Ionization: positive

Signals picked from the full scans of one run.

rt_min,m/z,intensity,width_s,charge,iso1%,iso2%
3.13,211.429,6.1e0,7,-,-,-
3.15,300.854,1.1e1,9,-,-,-
3.16,117.090,3.3e1,4,-,-,-
3.16,112.957,1.4e1,20,-,-,-
3.18,382.839,2.3e1,12,-,-,-
3.20,110.975,1.0e1,6,-,-,-
3.21,146.055,1.7e1,6,-,-,-
3.23,182.964,2.5e1,13,-,-,-
3.25,159.963,1.4e1,14,-,-,-
3.25,116.971,1.1e1,10,-,-,-
3.26,135.969,1.8e1,19,-,-,-
3.26,108.515,1.3e1,18,-,-,-
3.28,307.578,1.0e1,7,-,-,-
3.30,179.068,1.7e1,8,-,-,-
3.30,391.277,1.4e1,8,-,-,-
3.30,109.971,8.1e0,7,-,-,-
3.32,178.989,2.0e1,7,-,-,-
3.32,142.991,1.9e1,6,-,-,-
3.32,181.924,9.1e0,10,-,-,-
3.33,155.003,1.1e1,8,-,-,-
3.35,116.966,1.5e1,6,-,-,-
3.35,185.922,1.3e1,8,-,-,-
3.35,298.849,1.2e1,4,-,-,-
3.40,709.077,3.4e1,5,-,-,-
3.40,178.993,1.2e1,8,-,-,-
3.40,171.148,9.1e0,15,-,-,-
3.42,510.971,3.2e1,4,-,-,-
3.42,308.087,1.0e1,17,-,-,-
3.43,341.132,2.8e1,3,-,-,-
3.43,385.098,1.7e1,4,-,-,-
3.45,112.014,2.2e1,9,-,-,-
3.45,236.941,1.6e1,9,-,-,-
3.47,142.989,3.1e1,4,-,-,-
3.47,158.002,1.2e1,11,-,-,-
3.49,383.842,1.9e1,8,-,-,-
3.49,126.968,1.5e1,14,-,-,-
3.50,297.078,2.9e1,19,-,-,-
3.50,128.952,2.4e1,43,-,-,-
3.54,110.979,9.1e0,8,-,-,-
3.54,381.842,9.1e0,9,-,-,-
3.55,116.969,2.2e1,14,-,-,-
3.55,145.049,1.5e1,12,-,-,-
3.55,119.957,1.4e1,13,-,-,-
3.55,385.834,1.4e1,8,-,-,-
3.55,127.037,1.3e1,6,-,-,-
3.55,101.097,1.1e1,7,-,-,-
3.57,185.920,8.1e0,8,-,-,-
3.57,492.744,5.1e0,7,-,-,-
3.59,125.962,2.7e1,12,-,-,-
3.59,147.951,1.8e1,9,-,-,-
3.60,611.151,3.4e1,5,-,-,-
3.60,306.879,7.1e0,8,-,-,-
3.62,130.966,3.2e1,59,-,-,-
3.62,118.959,1.1e1,10,-,-,-
3.62,124.957,1.1e1,14,-,-,-
3.62,144.989,9.1e0,7,-,-,-
3.64,135.970,2.0e1,8,-,-,-
3.64,341.805,6.1e0,6,-,-,-
3.66,385.847,1.4e1,8,-,-,-
3.66,109.970,1.3e1,14,-,-,-
3.66,391.280,1.2e1,19,-,-,-
3.67,100.967,1.4e1,8,-,-,-
3.69,373.013,9.1e0,6,-,-,-
3.71,153.958,1.2e1,13,-,-,-
3.71,113.937,1.0e1,10,-,-,-
3.72,159.964,1.7e1,15,-,-,-
3.72,110.976,1.0e1,15,-,-,-
3.72,109.511,7.1e0,8,-,-,-
3.72,146.063,7.0e0,9,-,-,-
3.74,184.920,1.3e1,9,-,-,-
3.77,119.959,1.4e1,11,-,-,-
3.79,153.122,6.1e0,7,-,-,-
3.84,135.972,1.8e1,11,-,-,-
3.84,188.973,1.4e1,7,-,-,-
3.86,223.060,3.0e1,7,-,-,-
3.86,127.037,2.0e1,13,-,-,-
3.89,281.052,2.9e1,9,-,-,-
3.89,130.966,2.3e1,15,-,-,-
3.89,380.842,1.9e1,20,-,-,-
3.91,116.971,1.4e1,15,-,-,-
3.91,384.827,1.3e1,8,-,-,-
3.93,112.015,2.3e1,9,-,-,-
3.94,483.061,1.4e1,7,-,-,-
3.96,379.846,7.1e0,9,-,-,-
3.98,313.895,1.1e1,8,-,-,-
4.00,135.969,1.7e1,5,-,-,-
4.00,108.514,1.1e1,9,-,-,-
4.01,307.075,3.1e1,10,-,-,-
4.05,339.055,2.9e1,9,-,-,-
4.05,108.961,2.3e1,15,-,-,-
4.05,655.106,1.7e1,6,-,-,-
4.05,159.968,1.3e1,9,-,-,-
4.05,153.126,7.1e0,8,-,-,-
4.08,142.993,2.0e1,14,-,-,-
4.10,135.972,2.4e1,8,-,-,-
4.11,130.967,2.5e1,10,-,-,-
4.11,128.954,1.9e1,10,-,-,-
4.11,116.967,1.5e1,7,-,-,-
4.11,147.932,1.4e1,10,-,-,-
4.11,340.055,1.3e1,6,-,-,-
4.11,379.840,1.1e1,6,-,-,-
4.13,109.969,1.2e1,8,-,-,-
4.15,112.955,1.9e1,17,-,-,-
4.17,118.962,1.2e1,13,-,-,-
4.22,383.845,1.5e1,6,-,-,-
4.22,108.517,9.1e0,11,-,-,-
4.23,297.078,2.6e1,10,-,-,-
4.23,383.837,1.8e1,20,-,-,-
4.25,696.077,2.4e1,7,-,-,-
4.25,386.855,1.0e1,8,-,-,-
4.27,339.047,2.6e1,12,-,-,-
4.28,145.049,2.8e1,6,-,-,-
4.28,141.984,2.3e1,8,-,-,-
4.28,176.965,2.1e1,4,-,-,-
4.32,119.958,2.4e1,38,-,-,-
4.34,130.967,3.3e1,23,-,-,-
4.34,112.017,2.0e1,9,-,-,-
4.34,108.515,1.2e1,22,-,-,-
4.35,128.951,2.9e1,37,-,-,-
4.35,100.957,2.9e1,34,-,-,-
4.35,382.838,1.9e1,5,-,-,-
4.35,380.840,1.5e1,12,-,-,-
4.35,102.507,1.4e1,35,-,-,-
4.35,124.955,1.1e1,5,-,-,-
4.35,257.844,1.0e1,7,-,-,-
4.39,126.967,1.8e1,21,-,-,-
4.39,153.960,1.7e1,9,-,-,-
4.39,281.051,1.7e1,10,-,-,-
4.39,101.104,7.1e0,5,-,-,-
4.40,110.976,1.4e1,29,-,-,-
4.40,155.972,1.1e1,9,-,-,-
4.40,243.888,1.1e1,6,-,-,-
4.40,701.126,5.1e0,9,-,-,-
4.44,182.961,3.2e1,38,-,-,-
4.44,142.987,2.6e1,14,-,-,-
4.44,159.965,1.9e1,9,-,-,-
4.44,184.926,1.4e1,10,-,-,-
4.44,155.003,9.0e0,8,-,-,-
4.45,112.956,2.3e1,15,-,-,-
4.45,182.964,2.2e1,13,-,-,-
4.45,188.979,1.0e1,7,-,-,-
4.45,299.089,8.1e0,11,-,-,-
4.47,800.343,3.4e1,7,-,-,-
4.47,635.253,3.1e1,5,-,-,-
4.47,164.015,1.1e1,5,-,-,-
4.49,124.957,1.7e1,3,-,-,-
4.49,179.066,1.0e1,5,-,-,-
4.51,114.968,2.0e1,11,-,-,-
4.51,142.961,1.4e1,10,-,-,-
4.51,391.286,1.1e1,11,-,-,-
4.52,187.922,2.6e1,7,-,-,-
4.52,128.032,9.3e0,9,-,-,-
4.54,109.512,5.8e0,14,-,-,-
4.56,102.008,9.2e0,19,-,-,-
4.57,176.969,2.4e1,4,-,-,-
4.61,267.895,1.6e1,10,-,-,-
4.61,300.860,1.5e1,7,-,-,-
4.62,184.925,1.6e1,11,-,-,-
4.62,109.966,1.5e1,29,-,-,-
4.62,144.963,6.1e0,5,-,-,-
4.64,185.918,1.5e1,14,-,-,-
4.64,301.855,1.0e1,7,-,-,-
4.66,125.963,3.1e1,35,-,-,-
4.66,307.077,1.5e1,9,-,-,-
4.66,126.971,1.1e1,7,-,-,-
4.66,118.964,1.1e1,5,-,-,-
4.68,114.962,2.8e1,8,-,-,-
4.68,236.939,1.2e1,11,-,-,-
4.69,155.002,1.6e1,13,-,-,-
4.69,165.984,8.1e0,5,-,-,-
4.71,112.015,2.7e1,11,-,-,-
4.71,108.962,2.4e1,35,-,-,-
4.71,158.000,1.4e1,16,-,-,-
4.73,130.965,2.5e1,22,-,-,-
4.73,135.969,2.3e1,35,-,-,-
4.73,243.889,1.6e1,6,-,-,-
4.73,159.964,1.2e1,16,-,-,-
4.74,185.988,1.9e1,8,-,-,-
4.74,308.087,1.7e1,7,-,-,-
4.74,100.469,8.4e0,9,-,-,-
4.76,100.959,2.6e1,19,-,-,-
4.76,297.081,1.8e1,8,-,-,-
4.76,384.841,1.1e1,10,-,-,-
4.76,109.511,7.1e0,7,-,-,-
4.78,161.970,1.5e1,17,-,-,-
4.79,343.112,2.3e1,6,-,-,-
4.79,267.891,1.4e1,8,-,-,-
4.79,109.971,1.0e1,6,-,-,-
4.79,103.962,1.0e1,7,-,-,-
4.81,182.961,2.8e1,14,-,-,-
4.81,178.992,2.2e1,12,-,-,-
4.81,382.831,1.5e1,6,-,-,-
4.81,108.515,1.0e1,5,-,-,-
4.83,223.982,1.2e1,5,-,-,-
4.86,134.060,3.1e1,5,-,-,-
4.86,223.060,3.1e1,9,-,-,-
4.90,351.012,2.9e1,7,-,-,-
4.91,798.105,3.0e1,6,-,-,-
4.93,327.062,3.0e1,5,-,-,-
4.95,127.037,2.5e1,7,-,-,-
